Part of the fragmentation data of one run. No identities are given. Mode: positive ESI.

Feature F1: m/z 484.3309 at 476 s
mz 81.0706 intens 3, mz 83.0872 intens 3, mz 85.1018 intens 3, mz 89.0597 intens 5, mz 95.0844 intens 6, mz 109.1032 intens 2, mz 133.0847 intens 5, mz 166.0894 intens 5, mz 177.1138 intens 3, mz 188.1045 intens 2, mz 267.2692 intens 8, mz 311.2937 intens 100, mz 312.2953 intens 17, mz 313.2946 intens 3, mz 351.2026 intens 2, mz 481.3524 intens 3

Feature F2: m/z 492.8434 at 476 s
mz 85.1007 intens 2, mz 87.0452 intens 6, mz 89.0600 intens 19, mz 133.0859 intens 22, mz 166.0920 intens 3, mz 177.1098 intens 8, mz 265.1650 intens 2, mz 267.2686 intens 3, mz 297.2775 intens 4, mz 311.2943 intens 100, mz 312.2974 intens 24

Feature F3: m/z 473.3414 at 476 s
mz 87.0429 intens 4, mz 89.0597 intens 18, mz 131.0714 intens 2, mz 133.0854 intens 20, mz 155.1007 intens 3, mz 175.0985 intens 2, mz 177.1108 intens 14, mz 221.1376 intens 5, mz 227.1988 intens 3, mz 311.2950 intens 100, mz 312.2998 intens 19, mz 313.3025 intens 7

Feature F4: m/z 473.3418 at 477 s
mz 87.0434 intens 3, mz 89.0606 intens 19, mz 133.0868 intens 26, mz 134.0907 intens 2, mz 171.1395 intens 2, mz 177.1131 intens 13, mz 221.1388 intens 5, mz 265.1649 intens 2, mz 267.2681 intens 2, mz 309.1901 intens 2, mz 311.2953 intens 100, mz 312.2983 intens 26, mz 313.3002 intens 3

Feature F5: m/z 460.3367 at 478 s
mz 89.0575 intens 14, mz 95.0847 intens 8, mz 97.1021 intens 9, mz 121.1027 intens 5, mz 133.0823 intens 6, mz 134.0947 intens 6, mz 137.1369 intens 6, mz 177.1127 intens 7, mz 221.1482 intens 5, mz 227.1986 intens 6, mz 268.2670 intens 6, mz 283.2625 intens 7, mz 308.2908 intens 5, mz 310.3416 intens 5, mz 311.2962 intens 100, mz 312.2928 intens 9, mz 392.7379 intens 6, mz 402.2250 intens 5, mz 417.2368 intens 5, mz 455.3093 intens 6, mz 457.7809 intens 7, mz 458.2647 intens 7

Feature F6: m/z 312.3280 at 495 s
mz 85.1063 intens 42, mz 95.0863 intens 100, mz 170.1578 intens 24, mz 213.0205 intens 48, mz 237.1129 intens 29, mz 243.2075 intens 39, mz 268.2953 intens 36, mz 284.1749 intens 36, mz 310.8071 intens 26

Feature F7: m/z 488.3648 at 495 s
mz 89.0567 intens 6, mz 102.0668 intens 7, mz 107.0705 intens 8, mz 113.0631 intens 7, mz 124.0830 intens 6, mz 133.0868 intens 27, mz 151.1586 intens 7, mz 155.0977 intens 12, mz 155.1858 intens 9, mz 165.1657 intens 10, mz 199.1237 intens 8, mz 207.0545 intens 6, mz 283.1796 intens 11, mz 297.2878 intens 9, mz 317.2011 intens 8, mz 325.9482 intens 6, mz 337.3040 intens 15, mz 337.3288 intens 9, mz 485.3707 intens 100, mz 485.7953 intens 7, mz 486.2219 intens 7, mz 486.3718 intens 12

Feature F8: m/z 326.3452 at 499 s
mz 88.0758 intens 10, mz 95.1012 intens 6, mz 115.0526 intens 6, mz 125.0915 intens 5, mz 135.1117 intens 4, mz 184.0908 intens 5, mz 269.1088 intens 8, mz 284.3015 intens 5, mz 285.2956 intens 6, mz 324.3200 intens 5, mz 326.3435 intens 100

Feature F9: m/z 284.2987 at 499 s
mz 89.0546 intens 11, mz 129.1008 intens 6, mz 133.1021 intens 8, mz 181.1597 intens 8, mz 224.0690 intens 6, mz 231.2127 intens 10, mz 231.8926 intens 6, mz 255.2433 intens 10, mz 267.1925 intens 8, mz 284.2968 intens 100

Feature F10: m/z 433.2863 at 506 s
mz 89.0589 intens 6, mz 98.9493 intens 10, mz 98.9842 intens 100, mz 109.0994 intens 19, mz 110.0917 intens 8, mz 113.1027 intens 11, mz 116.9907 intens 10, mz 134.1019 intens 8, mz 161.0996 intens 7, mz 164.0794 intens 13, mz 169.1887 intens 6, mz 179.0000 intens 9, mz 191.1776 intens 10, mz 197.0103 intens 7, mz 198.9909 intens 7, mz 213.0079 intens 9, mz 214.9957 intens 6, mz 229.0015 intens 10, mz 232.9970 intens 13, mz 395.3333 intens 6, mz 395.3918 intens 8, mz 431.3298 intens 7

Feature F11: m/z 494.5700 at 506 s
mz 98.9844 intens 5, mz 107.0847 intens 5, mz 109.0988 intens 6, mz 111.1163 intens 5, mz 115.0725 intens 4, mz 116.9970 intens 4, mz 133.0843 intens 4, mz 163.1498 intens 4, mz 171.1453 intens 7, mz 203.1421 intens 5, mz 207.2063 intens 5, mz 233.1797 intens 5, mz 256.2316 intens 6, mz 265.1513 intens 4, mz 284.2755 intens 6, mz 317.3192 intens 10, mz 327.3226 intens 6, mz 355.2525 intens 5, mz 433.3375 intens 8, mz 434.3478 intens 5, mz 475.4254 intens 5, mz 494.5669 intens 100

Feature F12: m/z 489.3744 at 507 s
mz 87.0457 intens 8, mz 117.0906 intens 23, mz 133.0879 intens 10, mz 135.0838 intens 8, mz 135.0986 intens 7, mz 175.1326 intens 15, mz 177.1215 intens 15, mz 230.1425 intens 11, mz 231.1388 intens 7, mz 249.1584 intens 7, mz 310.2841 intens 8, mz 311.2941 intens 100, mz 312.2875 intens 14, mz 337.3119 intens 9, mz 339.3275 intens 25, mz 341.3377 intens 7, mz 377.2034 intens 8, mz 459.2622 intens 7, mz 470.4353 intens 8, mz 473.3338 intens 7, mz 487.3234 intens 28, mz 487.3646 intens 10

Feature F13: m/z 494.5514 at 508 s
mz 80.9757 intens 46, mz 85.0996 intens 73, mz 98.9871 intens 100, mz 109.1018 intens 32, mz 111.1183 intens 46, mz 115.0462 intens 57, mz 116.9926 intens 30, mz 171.1404 intens 35, mz 179.1811 intens 46, mz 218.1006 intens 26, mz 241.2620 intens 40, mz 265.1443 intens 30, mz 283.1758 intens 27, mz 297.8680 intens 39, mz 301.0211 intens 26, mz 311.2965 intens 88, mz 312.2980 intens 48, mz 363.2009 intens 25, mz 372.3690 intens 26, mz 392.2116 intens 25, mz 433.3084 intens 37, mz 433.3565 intens 64

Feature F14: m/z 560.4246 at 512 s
mz 86.0592 intens 6, mz 99.0797 intens 3, mz 104.0744 intens 2, mz 115.0753 intens 3, mz 115.1107 intens 15, mz 117.0920 intens 21, mz 119.0998 intens 3, mz 144.1025 intens 4, mz 159.1404 intens 4, mz 160.1354 intens 3, mz 168.1078 intens 3, mz 173.1567 intens 9, mz 174.1544 intens 3, mz 175.1315 intens 14, mz 233.1736 intens 11, mz 291.2159 intens 6, mz 311.2916 intens 5, mz 339.3250 intens 6, mz 439.4823 intens 3, mz 523.0831 intens 3, mz 557.4397 intens 100, mz 558.4437 intens 38

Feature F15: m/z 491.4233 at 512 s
mz 87.0433 intens 6, mz 89.0461 intens 6, mz 89.0607 intens 44, mz 98.9853 intens 5, mz 116.0782 intens 6, mz 117.0864 intens 7, mz 133.0871 intens 16, mz 134.0868 intens 6, mz 162.1099 intens 7, mz 177.1117 intens 29, mz 239.1465 intens 32, mz 251.1174 intens 7, mz 253.2895 intens 7, mz 286.2159 intens 11, mz 311.2569 intens 6, mz 311.2960 intens 100, mz 312.2922 intens 30, mz 325.3253 intens 7, mz 361.2617 intens 7, mz 377.1881 intens 6, mz 475.3529 intens 9, mz 491.4282 intens 31

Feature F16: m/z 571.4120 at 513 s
mz 81.0309 intens 4, mz 86.0622 intens 3, mz 115.1133 intens 13, mz 117.0894 intens 8, mz 173.1502 intens 11, mz 174.1553 intens 3, mz 175.1336 intens 3, mz 177.1107 intens 3, mz 185.1372 intens 3, mz 214.1558 intens 15, mz 227.2046 intens 5, mz 232.1941 intens 3, mz 233.1737 intens 5, mz 272.1978 intens 3, mz 289.2412 intens 5, mz 311.2996 intens 3, mz 504.3692 intens 3, mz 544.3867 intens 3, mz 557.4630 intens 3, mz 568.5823 intens 5, mz 569.4017 intens 100, mz 571.4135 intens 21

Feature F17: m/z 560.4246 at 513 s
mz 86.0595 intens 9, mz 101.0930 intens 5, mz 108.0884 intens 10, mz 115.0747 intens 7, mz 115.1110 intens 31, mz 117.0910 intens 54, mz 118.0947 intens 8, mz 130.0887 intens 5, mz 137.1042 intens 5, mz 144.1010 intens 6, mz 157.1224 intens 5, mz 173.1536 intens 19, mz 175.1331 intens 36, mz 176.1362 intens 7, mz 233.1770 intens 20, mz 291.2193 intens 12, mz 311.2932 intens 21, mz 349.2545 intens 5, mz 407.2954 intens 5, mz 557.3917 intens 23, mz 557.4399 intens 100, mz 558.4476 intens 37

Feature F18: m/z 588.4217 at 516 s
mz 89.0607 intens 5, mz 93.0713 intens 4, mz 115.0758 intens 6, mz 115.1114 intens 6, mz 133.0849 intens 4, mz 175.1317 intens 14, mz 177.1109 intens 6, mz 186.1493 intens 4, mz 199.1700 intens 7, mz 227.1998 intens 100, mz 228.1732 intens 4, mz 228.2036 intens 21, mz 229.1455 intens 10, mz 233.1815 intens 5, mz 261.2021 intens 3, mz 311.3001 intens 7, mz 372.2660 intens 3, mz 405.3719 intens 4, mz 441.2811 intens 4, mz 525.4374 intens 4, mz 585.4338 intens 60, mz 586.4402 intens 25

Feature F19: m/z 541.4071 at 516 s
mz 99.0827 intens 3, mz 151.0776 intens 3, mz 171.1396 intens 3, mz 175.1003 intens 3, mz 195.1340 intens 3, mz 215.1220 intens 3, mz 260.1691 intens 5, mz 267.1623 intens 3, mz 282.2825 intens 10, mz 283.2668 intens 8, mz 284.2878 intens 3, mz 299.3103 intens 3, mz 311.2907 intens 7, mz 314.3010 intens 4, mz 434.3214 intens 3, mz 509.3529 intens 3, mz 511.1103 intens 3, mz 538.5425 intens 9, mz 539.0287 intens 4, mz 539.3778 intens 5, mz 539.4230 intens 5, mz 541.4075 intens 100

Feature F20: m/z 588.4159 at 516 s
mz 87.0443 intens 5, mz 89.0589 intens 8, mz 117.0878 intens 5, mz 133.0760 intens 4, mz 149.1337 intens 4, mz 171.1384 intens 4, mz 187.1523 intens 4, mz 199.1706 intens 7, mz 227.2010 intens 100, mz 228.2031 intens 14, mz 229.2049 intens 4, mz 255.2319 intens 7, mz 271.2273 intens 3, mz 290.7113 intens 6, mz 311.2947 intens 6, mz 345.3504 intens 3, mz 405.3673 intens 7, mz 452.1136 intens 3, mz 585.4345 intens 32, mz 585.9017 intens 8, mz 586.4157 intens 13, mz 586.9123 intens 4

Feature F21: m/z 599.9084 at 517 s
mz 87.0427 intens 7, mz 89.0587 intens 6, mz 95.0832 intens 3, mz 133.0805 intens 4, mz 155.1004 intens 3, mz 171.1404 intens 3, mz 199.1678 intens 4, mz 206.2285 intens 3, mz 227.2009 intens 100, mz 228.2043 intens 22, mz 229.1441 intens 4, mz 229.2013 intens 2, mz 255.2345 intens 4, mz 257.1773 intens 2, mz 279.1832 intens 4, mz 311.3035 intens 2, mz 333.1981 intens 3, mz 417.3553 intens 2, mz 544.9772 intens 2, mz 596.3787 intens 4

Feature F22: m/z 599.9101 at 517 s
mz 83.0820 intens 3, mz 87.0460 intens 4, mz 89.0598 intens 4, mz 109.1006 intens 5, mz 118.1031 intens 2, mz 133.0848 intens 7, mz 173.1413 intens 3, mz 183.1712 intens 2, mz 199.1697 intens 7, mz 208.1436 intens 2, mz 227.1600 intens 2, mz 227.2002 intens 100, mz 228.2056 intens 14, mz 229.2053 intens 2, mz 233.1730 intens 3, mz 255.2338 intens 5, mz 256.2376 intens 4, mz 261.1812 intens 2, mz 311.2896 intens 3, mz 345.7291 intens 3, mz 466.7672 intens 2, mz 597.4394 intens 3

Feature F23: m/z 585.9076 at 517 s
mz 89.0604 intens 4, mz 100.9861 intens 3, mz 133.0865 intens 10, mz 183.1731 intens 4, mz 221.2244 intens 3, mz 227.2010 intens 100, mz 228.2013 intens 25, mz 255.2307 intens 8, mz 265.1649 intens 3, mz 279.1829 intens 3, mz 301.2010 intens 5, mz 309.2811 intens 6, mz 323.2101 intens 3, mz 345.3442 intens 5, mz 359.2826 intens 3, mz 485.2845 intens 3, mz 523.4393 intens 3, mz 582.4059 intens 8, mz 582.9133 intens 4, mz 583.4247 intens 5, mz 583.9079 intens 3, mz 585.9108 intens 25

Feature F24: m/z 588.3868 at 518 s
mz 87.0447 intens 3, mz 95.0855 intens 4, mz 97.1019 intens 3, mz 133.0879 intens 4, mz 175.1323 intens 2, mz 177.1171 intens 3, mz 199.1672 intens 8, mz 227.2014 intens 100, mz 228.2023 intens 15, mz 255.2302 intens 4, mz 257.1732 intens 2, mz 309.2785 intens 6, mz 323.7215 intens 3, mz 359.2810 intens 2, mz 465.4079 intens 2, mz 585.4340 intens 6, mz 585.9041 intens 17, mz 586.4152 intens 13, mz 588.3859 intens 79

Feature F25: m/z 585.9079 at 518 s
mz 81.0718 intens 2, mz 85.1031 intens 3, mz 89.0583 intens 8, mz 95.0866 intens 3, mz 121.1024 intens 2, mz 131.0874 intens 2, mz 133.0855 intens 3, mz 183.1737 intens 3, mz 199.1303 intens 4, mz 199.1664 intens 5, mz 227.2010 intens 100, mz 228.2042 intens 15, mz 255.2295 intens 8, mz 283.2623 intens 5, mz 309.2828 intens 4, mz 322.7065 intens 3, mz 323.2030 intens 2, mz 345.3433 intens 3, mz 582.9114 intens 5, mz 583.4206 intens 4, mz 583.9302 intens 6, mz 585.9148 intens 20

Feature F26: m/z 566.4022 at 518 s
mz 85.1012 intens 3, mz 87.0451 intens 7, mz 89.0555 intens 3, mz 117.0534 intens 4, mz 117.0880 intens 4, mz 144.1029 intens 3, mz 172.1201 intens 4, mz 175.1336 intens 3, mz 199.1309 intens 7, mz 199.1701 intens 3, mz 227.2008 intens 100, mz 228.2056 intens 13, mz 255.2327 intens 9, mz 282.2780 intens 6, mz 298.1792 intens 3, mz 309.2790 intens 6, mz 310.2997 intens 6, mz 311.2955 intens 8, mz 313.1792 intens 3, mz 339.3378 intens 3, mz 387.2295 intens 3, mz 395.2173 intens 3

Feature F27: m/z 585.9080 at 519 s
mz 81.0707 intens 2, mz 95.0836 intens 3, mz 109.0994 intens 2, mz 117.0923 intens 7, mz 175.1324 intens 3, mz 177.1134 intens 3, mz 199.1708 intens 8, mz 200.1759 intens 4, mz 206.1370 intens 2, mz 221.1315 intens 2, mz 227.1684 intens 2, mz 227.2007 intens 100, mz 228.2027 intens 13, mz 265.1737 intens 3, mz 301.1971 intens 3, mz 309.2760 intens 5, mz 525.4208 intens 2, mz 582.3882 intens 4, mz 582.9064 intens 5, mz 583.4291 intens 7, mz 583.9167 intens 3, mz 585.9077 intens 22

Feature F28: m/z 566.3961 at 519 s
mz 89.0619 intens 7, mz 177.1138 intens 7, mz 183.1699 intens 7, mz 199.1702 intens 7, mz 200.1714 intens 6, mz 227.2008 intens 100, mz 228.2009 intens 20, mz 229.2041 intens 4, mz 233.1716 intens 4, mz 255.2333 intens 5, mz 256.2355 intens 4, mz 258.1716 intens 3, mz 282.2757 intens 10, mz 283.2802 intens 6, mz 309.2892 intens 4, mz 309.3325 intens 4, mz 310.1632 intens 3, mz 310.3091 intens 6, mz 397.0948 intens 3, mz 563.8915 intens 5, mz 564.3718 intens 4, mz 564.8922 intens 4

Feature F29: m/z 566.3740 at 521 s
mz 89.0585 intens 3, mz 117.0684 intens 2, mz 117.0913 intens 5, mz 176.1578 intens 2, mz 199.1697 intens 5, mz 227.2006 intens 43, mz 228.2018 intens 9, mz 233.1701 intens 4, mz 255.2342 intens 3, mz 279.1932 intens 2, mz 282.2756 intens 6, mz 283.2606 intens 6, mz 301.1988 intens 5, mz 301.7044 intens 3, mz 310.3076 intens 3, mz 311.3288 intens 2, mz 312.3048 intens 2, mz 359.2775 intens 3, mz 441.2788 intens 2, mz 563.8947 intens 8, mz 564.3981 intens 12, mz 566.3744 intens 100

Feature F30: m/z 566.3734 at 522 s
mz 81.0710 intens 3, mz 117.0573 intens 3, mz 117.0898 intens 6, mz 155.1013 intens 2, mz 171.1401 intens 3, mz 183.1740 intens 3, mz 227.2004 intens 41, mz 228.2050 intens 5, mz 229.2069 intens 3, mz 261.2510 intens 2, mz 281.2951 intens 2, mz 282.2779 intens 4, mz 301.2063 intens 2, mz 310.3060 intens 6, mz 311.2914 intens 2, mz 327.2031 intens 2, mz 491.2598 intens 2, mz 563.3447 intens 2, mz 563.8980 intens 8, mz 564.3513 intens 3, mz 564.3975 intens 6, mz 566.3741 intens 100

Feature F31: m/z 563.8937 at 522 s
mz 166.1294 intens 5, mz 199.1685 intens 8, mz 215.1908 intens 6, mz 227.1997 intens 100, mz 228.2068 intens 10, mz 255.2390 intens 11, mz 283.2704 intens 6, mz 310.3033 intens 22, mz 311.2921 intens 9, mz 321.1298 intens 6, mz 337.3187 intens 5, mz 340.3394 intens 6, mz 353.1469 intens 5, mz 367.2296 intens 5, mz 371.2066 intens 5, mz 396.7827 intens 5, mz 560.4456 intens 5, mz 561.3278 intens 24, mz 561.4680 intens 5, mz 562.3156 intens 8, mz 562.3517 intens 7, mz 563.8975 intens 20

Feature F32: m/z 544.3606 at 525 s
mz 81.0336 intens 6, mz 99.1154 intens 6, mz 149.0956 intens 5, mz 175.0971 intens 6, mz 227.2027 intens 26, mz 228.2041 intens 8, mz 255.2304 intens 6, mz 263.2579 intens 5, mz 275.2840 intens 5, mz 285.2961 intens 4, mz 298.1590 intens 5, mz 327.8102 intens 8, mz 342.7675 intens 6, mz 364.1584 intens 5, mz 373.2538 intens 5, mz 443.2517 intens 4, mz 469.3130 intens 6, mz 487.3492 intens 4, mz 505.3856 intens 5, mz 541.3846 intens 7, mz 541.8494 intens 5, mz 544.3577 intens 100

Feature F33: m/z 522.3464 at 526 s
mz 95.0893 intens 20, mz 161.9225 intens 19, mz 171.1382 intens 15, mz 185.0889 intens 15, mz 200.1247 intens 29, mz 221.0906 intens 19, mz 227.2011 intens 52, mz 235.2378 intens 14, mz 238.2551 intens 22, mz 266.1570 intens 22, mz 283.0289 intens 18, mz 309.2865 intens 20, mz 345.3592 intens 19, mz 405.2536 intens 16, mz 440.9406 intens 15, mz 461.3670 intens 16, mz 509.3808 intens 23, mz 517.2095 intens 17, mz 519.3115 intens 15, mz 519.8340 intens 21, mz 520.5511 intens 15, mz 522.3442 intens 100

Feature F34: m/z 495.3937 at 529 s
mz 85.1021 intens 4, mz 89.0623 intens 4, mz 98.9842 intens 100, mz 103.0387 intens 7, mz 118.8736 intens 7, mz 171.1418 intens 4, mz 227.2011 intens 6, mz 242.3017 intens 9, mz 267.1751 intens 51, mz 275.2089 intens 6, mz 325.1693 intens 4, mz 327.1913 intens 5, mz 341.2284 intens 4, mz 382.1709 intens 4, mz 435.3614 intens 19, mz 436.3680 intens 8, mz 437.3652 intens 8, mz 437.8569 intens 5, mz 447.3987 intens 5, mz 492.5621 intens 5, mz 493.5486 intens 8, mz 495.3956 intens 7

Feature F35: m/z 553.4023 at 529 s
mz 117.0938 intens 1, mz 127.1525 intens 2, mz 195.2087 intens 1, mz 203.1303 intens 2, mz 227.2013 intens 10, mz 228.2103 intens 2, mz 244.1653 intens 2, mz 254.2694 intens 1, mz 255.2304 intens 2, mz 282.2451 intens 1, mz 296.2567 intens 4, mz 311.2944 intens 5, mz 315.2077 intens 2, mz 327.2011 intens 2, mz 339.3242 intens 2, mz 378.1661 intens 2, mz 430.3714 intens 2, mz 434.2230 intens 2, mz 494.1724 intens 2, mz 499.4020 intens 2, mz 551.3541 intens 2, mz 553.4088 intens 100

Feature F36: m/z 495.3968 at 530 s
mz 80.9713 intens 4, mz 89.0595 intens 3, mz 98.9843 intens 100, mz 99.0893 intens 4, mz 113.1340 intens 3, mz 163.1428 intens 4, mz 171.0085 intens 4, mz 171.0560 intens 4, mz 195.2133 intens 4, mz 247.1983 intens 3, mz 253.1108 intens 4, mz 255.2311 intens 3, mz 267.1696 intens 27, mz 283.1682 intens 4, mz 311.2900 intens 4, mz 435.3634 intens 21, mz 436.3829 intens 4, mz 437.3661 intens 3, mz 447.4047 intens 4, mz 457.3418 intens 6, mz 493.2204 intens 5, mz 493.5498 intens 4

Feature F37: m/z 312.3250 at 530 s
mz 83.0846 intens 5, mz 111.1149 intens 7, mz 135.1165 intens 7, mz 137.0959 intens 8, mz 271.2670 intens 6, mz 294.3177 intens 13, mz 310.2671 intens 6, mz 312.3280 intens 100

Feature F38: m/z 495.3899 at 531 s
mz 98.9622 intens 4, mz 98.9841 intens 100, mz 99.0787 intens 3, mz 109.1024 intens 4, mz 156.9922 intens 7, mz 191.1835 intens 4, mz 244.1344 intens 3, mz 255.2337 intens 3, mz 267.1729 intens 28, mz 315.2848 intens 3, mz 321.8183 intens 5, mz 435.3660 intens 15, mz 436.3656 intens 9, mz 457.3468 intens 5, mz 458.3469 intens 3, mz 492.4076 intens 5

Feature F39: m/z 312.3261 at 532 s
mz 83.0876 intens 7, mz 97.0990 intens 9, mz 119.0860 intens 15, mz 163.0774 intens 11, mz 266.2878 intens 8, mz 268.3032 intens 7, mz 270.2798 intens 9, mz 310.3206 intens 8, mz 312.3221 intens 100

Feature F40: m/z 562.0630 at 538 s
mz 117.0925 intens 3, mz 124.0899 intens 5, mz 141.0941 intens 2, mz 175.1271 intens 6, mz 214.1409 intens 4, mz 281.2961 intens 10, mz 282.2232 intens 3, mz 282.2791 intens 89, mz 283.2798 intens 11, mz 299.3123 intens 19, mz 300.3052 intens 3, mz 309.3265 intens 27, mz 310.2259 intens 3, mz 310.3116 intens 100, mz 311.3168 intens 16, mz 327.3353 intens 14, mz 371.2332 intens 3, mz 503.3313 intens 3, mz 559.3818 intens 14, mz 559.4731 intens 5, mz 560.3859 intens 8, mz 560.5038 intens 3

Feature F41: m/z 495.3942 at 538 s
mz 98.1071 intens 5, mz 98.9842 intens 100, mz 116.9922 intens 11, mz 133.0853 intens 10, mz 161.1343 intens 5, mz 169.1914 intens 6, mz 171.1346 intens 6, mz 182.1200 intens 4, mz 237.1840 intens 4, mz 249.1234 intens 4, mz 255.0873 intens 5, mz 255.2365 intens 4, mz 267.1703 intens 29, mz 287.1982 intens 4, mz 341.1880 intens 4, mz 391.1919 intens 4, mz 404.0069 intens 5, mz 435.3663 intens 19, mz 436.3625 intens 8, mz 437.3110 intens 4, mz 457.3509 intens 11, mz 461.2338 intens 4

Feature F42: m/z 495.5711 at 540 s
mz 87.0450 intens 7, mz 98.9841 intens 100, mz 100.1208 intens 5, mz 114.0948 intens 8, mz 131.0790 intens 9, mz 132.8809 intens 5, mz 155.1613 intens 7, mz 255.1951 intens 6, mz 265.2798 intens 6, mz 267.1735 intens 29, mz 268.1761 intens 9, mz 269.1768 intens 4, mz 381.2264 intens 6, mz 390.7672 intens 6, mz 435.3591 intens 31, mz 436.3707 intens 19, mz 437.3556 intens 8, mz 457.3484 intens 5, mz 457.3952 intens 5, mz 491.5420 intens 7, mz 493.5553 intens 5, mz 495.5700 intens 71

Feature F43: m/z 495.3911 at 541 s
mz 86.0619 intens 4, mz 98.9845 intens 100, mz 116.9901 intens 8, mz 123.1190 intens 3, mz 133.0875 intens 3, mz 171.1430 intens 15, mz 227.2023 intens 4, mz 242.2833 intens 5, mz 267.1296 intens 3, mz 267.1700 intens 40, mz 269.3016 intens 4, mz 271.3147 intens 5, mz 302.1716 intens 4, mz 393.3163 intens 5, mz 433.3506 intens 8, mz 435.3681 intens 20, mz 435.4764 intens 5, mz 436.3613 intens 7, mz 457.3048 intens 4, mz 457.3394 intens 6, mz 467.3097 intens 5, mz 493.2291 intens 8

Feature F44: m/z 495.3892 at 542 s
mz 87.0432 intens 7, mz 98.9845 intens 100, mz 115.0734 intens 3, mz 169.2009 intens 4, mz 171.1360 intens 3, mz 200.0102 intens 5, mz 227.1974 intens 3, mz 242.2744 intens 3, mz 267.1708 intens 24, mz 283.1791 intens 4, mz 287.0837 intens 3, mz 310.0260 intens 4, mz 311.2907 intens 4, mz 324.9778 intens 4, mz 434.8146 intens 3, mz 435.2959 intens 5, mz 435.3568 intens 30, mz 436.3630 intens 9, mz 457.3486 intens 16, mz 465.3929 intens 3, mz 493.2241 intens 5, mz 493.5354 intens 6

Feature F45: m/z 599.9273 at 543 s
mz 86.0587 intens 23, mz 87.0441 intens 43, mz 89.0638 intens 10, mz 101.0937 intens 14, mz 117.0936 intens 23, mz 171.1433 intens 13, mz 175.1355 intens 23, mz 220.1503 intens 11, mz 227.2020 intens 100, mz 228.2048 intens 18, mz 229.1392 intens 10, mz 233.1759 intens 10, mz 247.0168 intens 11, mz 254.2261 intens 10, mz 255.2350 intens 72, mz 256.2388 intens 11, mz 260.1895 intens 14, mz 301.2962 intens 10, mz 510.4002 intens 13, mz 514.9273 intens 11, mz 597.9424 intens 16, mz 599.9185 intens 39

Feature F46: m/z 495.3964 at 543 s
mz 85.0984 intens 3, mz 87.0470 intens 3, mz 98.9847 intens 100, mz 100.0852 intens 4, mz 157.1222 intens 4, mz 161.1313 intens 3, mz 227.1987 intens 3, mz 255.2334 intens 3, mz 267.1736 intens 38, mz 286.1882 intens 4, mz 421.9171 intens 3, mz 425.6965 intens 2, mz 435.3623 intens 18, mz 436.3765 intens 10, mz 457.3415 intens 5, mz 458.3457 intens 4, mz 483.7435 intens 4, mz 492.0062 intens 2, mz 493.5480 intens 4

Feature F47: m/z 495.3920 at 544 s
mz 85.1009 intens 3, mz 87.0442 intens 3, mz 98.9839 intens 100, mz 113.1338 intens 2, mz 116.9917 intens 8, mz 135.0820 intens 3, mz 175.1310 intens 3, mz 229.1389 intens 3, mz 250.2532 intens 3, mz 253.2766 intens 3, mz 267.1690 intens 30, mz 289.1054 intens 3, mz 315.2656 intens 2, mz 322.8268 intens 3, mz 435.3629 intens 23, mz 436.3496 intens 3, mz 457.3457 intens 9, mz 477.2587 intens 2, mz 492.8269 intens 4, mz 493.1920 intens 3, mz 493.2274 intens 3, mz 495.3964 intens 3

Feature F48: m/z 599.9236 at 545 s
mz 87.0454 intens 22, mz 89.0588 intens 10, mz 133.0847 intens 27, mz 179.0004 intens 10, mz 199.1715 intens 17, mz 203.1216 intens 12, mz 227.1990 intens 100, mz 228.2048 intens 23, mz 232.1967 intens 9, mz 233.1737 intens 13, mz 255.2322 intens 90, mz 256.2312 intens 44, mz 266.2005 intens 15, mz 283.2606 intens 12, mz 311.2897 intens 16, mz 316.2324 intens 14, mz 327.1966 intens 9, mz 381.2506 intens 10, mz 596.5374 intens 10, mz 597.4280 intens 33, mz 597.9470 intens 16, mz 599.9235 intens 63

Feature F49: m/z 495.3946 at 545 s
mz 89.0584 intens 4, mz 98.9842 intens 100, mz 99.9864 intens 2, mz 116.9894 intens 5, mz 165.1612 intens 2, mz 171.1357 intens 3, mz 242.2587 intens 3, mz 255.2341 intens 10, mz 256.2302 intens 2, mz 267.1710 intens 10, mz 267.2724 intens 3, mz 269.1783 intens 5, mz 270.2496 intens 2, mz 273.1867 intens 3, mz 285.0947 intens 3, mz 435.3197 intens 4, mz 435.3586 intens 19, mz 436.3553 intens 10, mz 457.3229 intens 2, mz 475.3014 intens 4, mz 492.8593 intens 2, mz 493.4986 intens 3

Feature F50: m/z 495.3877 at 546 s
mz 80.9828 intens 3, mz 95.0852 intens 2, mz 98.9844 intens 100, mz 99.1185 intens 3, mz 100.9897 intens 6, mz 267.1700 intens 9, mz 268.1695 intens 5, mz 285.1838 intens 2, mz 286.1917 intens 3, mz 434.4387 intens 2, mz 435.3697 intens 10, mz 436.3647 intens 6, mz 451.9436 intens 2, mz 457.3572 intens 3, mz 493.5608 intens 3

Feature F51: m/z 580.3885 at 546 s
mz 87.0440 intens 4, mz 117.0892 intens 11, mz 177.1150 intens 4, mz 186.1246 intens 5, mz 193.1954 intens 3, mz 211.2045 intens 3, mz 227.2038 intens 10, mz 228.2049 intens 4, mz 255.2346 intens 21, mz 282.2796 intens 6, mz 283.2718 intens 6, mz 296.2534 intens 3, mz 309.1852 intens 4, mz 310.3162 intens 4, mz 399.2311 intens 4, mz 406.9390 intens 3, mz 483.5795 intens 4, mz 563.5683 intens 5, mz 577.4775 intens 5, mz 577.9086 intens 7, mz 578.4057 intens 10, mz 580.3888 intens 100

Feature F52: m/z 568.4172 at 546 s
mz 99.0806 intens 4, mz 117.0924 intens 6, mz 132.1013 intens 3, mz 146.1132 intens 3, mz 175.1331 intens 17, mz 176.1333 intens 3, mz 227.1995 intens 9, mz 233.1729 intens 5, mz 255.2265 intens 9, mz 281.2928 intens 20, mz 282.2786 intens 100, mz 283.2822 intens 22, mz 299.3063 intens 15, mz 300.3132 intens 4, mz 309.2824 intens 3, mz 309.3263 intens 13, mz 310.3101 intens 82, mz 311.3104 intens 23, mz 327.3384 intens 16, mz 565.4028 intens 4, mz 565.5671 intens 100, mz 566.5685 intens 47

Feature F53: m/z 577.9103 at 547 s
mz 115.0732 intens 34, mz 117.0903 intens 100, mz 139.0721 intens 17, mz 175.1284 intens 79, mz 177.1121 intens 20, mz 186.1222 intens 77, mz 215.1451 intens 58, mz 227.2015 intens 95, mz 228.2020 intens 41, mz 229.2081 intens 17, mz 233.1754 intens 46, mz 255.2327 intens 69, mz 260.1870 intens 18, mz 291.2201 intens 29, mz 291.2794 intens 18, mz 302.2119 intens 18, mz 302.7087 intens 39, mz 371.2351 intens 27, mz 494.5833 intens 22, mz 575.3768 intens 54, mz 576.3834 intens 32, mz 577.9167 intens 42

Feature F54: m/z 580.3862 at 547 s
mz 101.0945 intens 3, mz 117.0901 intens 12, mz 157.1078 intens 2, mz 175.1338 intens 3, mz 177.1071 intens 2, mz 186.1224 intens 10, mz 215.1477 intens 4, mz 227.2005 intens 12, mz 228.2059 intens 5, mz 255.2332 intens 12, mz 256.2352 intens 4, mz 282.2831 intens 3, mz 283.2641 intens 4, mz 302.2187 intens 3, mz 360.2540 intens 3, mz 432.2919 intens 2, mz 535.5293 intens 3, mz 574.4058 intens 3, mz 577.3751 intens 3, mz 577.9089 intens 5, mz 578.4155 intens 6, mz 580.3907 intens 100

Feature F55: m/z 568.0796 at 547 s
mz 99.0800 intens 2, mz 117.0894 intens 16, mz 146.1142 intens 4, mz 157.1227 intens 3, mz 175.1323 intens 9, mz 227.1982 intens 6, mz 233.1752 intens 5, mz 255.2310 intens 7, mz 281.2941 intens 11, mz 282.2781 intens 100, mz 283.2825 intens 20, mz 299.3088 intens 21, mz 300.3099 intens 3, mz 309.3253 intens 11, mz 310.3109 intens 88, mz 311.3127 intens 27, mz 312.3065 intens 3, mz 327.3371 intens 13, mz 349.2547 intens 2, mz 565.4748 intens 2, mz 565.5679 intens 86, mz 566.5698 intens 30

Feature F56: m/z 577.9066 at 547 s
mz 81.0326 intens 47, mz 117.0898 intens 95, mz 158.1229 intens 17, mz 175.1327 intens 82, mz 183.1746 intens 23, mz 186.1249 intens 47, mz 199.1691 intens 22, mz 206.1367 intens 16, mz 215.1432 intens 19, mz 227.2002 intens 100, mz 233.1732 intens 31, mz 244.1684 intens 34, mz 255.2297 intens 47, mz 256.2323 intens 24, mz 273.1870 intens 35, mz 282.2801 intens 17, mz 283.2724 intens 20, mz 371.2376 intens 17, mz 563.3755 intens 19, mz 575.3699 intens 36, mz 576.3796 intens 52, mz 577.8998 intens 38

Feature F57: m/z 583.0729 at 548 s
mz 87.0461 intens 5, mz 160.1366 intens 3, mz 183.1725 intens 4, mz 215.1407 intens 3, mz 234.1785 intens 3, mz 244.1641 intens 5, mz 281.2628 intens 3, mz 312.2978 intens 3, mz 333.0768 intens 4, mz 351.2283 intens 5, mz 445.2441 intens 4, mz 462.1865 intens 6, mz 580.2416 intens 7, mz 580.3925 intens 100, mz 580.4772 intens 4, mz 580.5414 intens 10, mz 580.7956 intens 4, mz 580.8934 intens 82, mz 581.0092 intens 4, mz 581.1774 intens 4, mz 581.2811 intens 5, mz 581.3940 intens 30

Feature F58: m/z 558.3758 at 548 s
mz 117.0908 intens 15, mz 124.0878 intens 47, mz 125.0891 intens 12, mz 179.1421 intens 5, mz 199.1692 intens 6, mz 227.2021 intens 25, mz 255.2309 intens 43, mz 280.2632 intens 5, mz 282.2897 intens 5, mz 327.1937 intens 8, mz 349.3083 intens 5, mz 373.0815 intens 5, mz 393.3163 intens 5, mz 419.3787 intens 6, mz 473.3624 intens 5, mz 480.8871 intens 5, mz 503.3329 intens 8, mz 504.3311 intens 7, mz 555.4365 intens 6, mz 555.8826 intens 5, mz 556.3948 intens 21, mz 558.3785 intens 100

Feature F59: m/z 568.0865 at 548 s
mz 99.0789 intens 5, mz 117.0906 intens 7, mz 146.1112 intens 5, mz 175.1330 intens 19, mz 204.1488 intens 4, mz 227.2025 intens 13, mz 233.1744 intens 5, mz 281.2972 intens 12, mz 282.2790 intens 100, mz 283.2846 intens 19, mz 284.2870 intens 4, mz 291.2156 intens 4, mz 299.3047 intens 22, mz 309.2278 intens 4, mz 309.3257 intens 15, mz 310.3109 intens 89, mz 311.3153 intens 23, mz 312.3170 intens 5, mz 327.3387 intens 12, mz 565.3339 intens 3, mz 565.5671 intens 77, mz 566.5711 intens 40

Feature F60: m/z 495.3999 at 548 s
mz 98.9844 intens 100, mz 116.9955 intens 7, mz 117.0861 intens 2, mz 126.0651 intens 3, mz 192.0826 intens 2, mz 255.2280 intens 6, mz 267.0926 intens 2, mz 267.1703 intens 24, mz 309.1055 intens 3, mz 368.1716 intens 3, mz 435.3640 intens 13, mz 436.3630 intens 7, mz 457.3504 intens 6, mz 492.4964 intens 3, mz 492.5524 intens 3, mz 493.2192 intens 2, mz 493.3110 intens 2, mz 493.3859 intens 3, mz 493.4187 intens 2

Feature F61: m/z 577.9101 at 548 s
mz 81.0313 intens 37, mz 108.0853 intens 27, mz 117.0899 intens 100, mz 175.1334 intens 34, mz 186.1236 intens 28, mz 195.8055 intens 19, mz 215.1485 intens 36, mz 227.2023 intens 36, mz 228.2047 intens 34, mz 233.1725 intens 41, mz 244.1646 intens 18, mz 244.1767 intens 28, mz 255.2343 intens 34, mz 273.1877 intens 19, mz 282.2767 intens 30, mz 283.2665 intens 17, mz 291.2120 intens 30, mz 478.1916 intens 18, mz 497.6557 intens 19, mz 575.3991 intens 64, mz 576.3843 intens 29, mz 577.9155 intens 72

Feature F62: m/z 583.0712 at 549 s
mz 163.0932 intens 7, mz 186.1237 intens 8, mz 248.1642 intens 27, mz 279.0053 intens 7, mz 283.2668 intens 10, mz 313.1921 intens 7, mz 314.2503 intens 8, mz 331.2280 intens 11, mz 351.2146 intens 7, mz 401.2686 intens 8, mz 409.8441 intens 7, mz 465.3356 intens 9, mz 535.5079 intens 7, mz 551.4039 intens 9, mz 557.9956 intens 7, mz 579.5884 intens 8, mz 580.3893 intens 100, mz 580.8907 intens 71, mz 581.2451 intens 10, mz 581.2850 intens 10, mz 581.3925 intens 59, mz 581.5494 intens 8

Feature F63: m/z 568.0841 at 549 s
mz 101.0981 intens 3, mz 117.0909 intens 24, mz 137.1048 intens 3, mz 146.1123 intens 2, mz 175.1334 intens 22, mz 176.1339 intens 3, mz 204.1545 intens 4, mz 227.2005 intens 3, mz 233.1731 intens 11, mz 281.2985 intens 8, mz 282.2790 intens 62, mz 283.2834 intens 14, mz 299.3072 intens 15, mz 309.3275 intens 16, mz 310.3119 intens 76, mz 311.3138 intens 23, mz 312.3187 intens 3, mz 327.3376 intens 21, mz 328.3448 intens 3, mz 565.4807 intens 3, mz 565.5679 intens 100, mz 566.5712 intens 46

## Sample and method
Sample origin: Homo sapiens
Instrument: maXis
Study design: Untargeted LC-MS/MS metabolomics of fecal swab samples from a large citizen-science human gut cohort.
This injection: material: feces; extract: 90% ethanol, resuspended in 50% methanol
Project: AmericanGut3K dataset
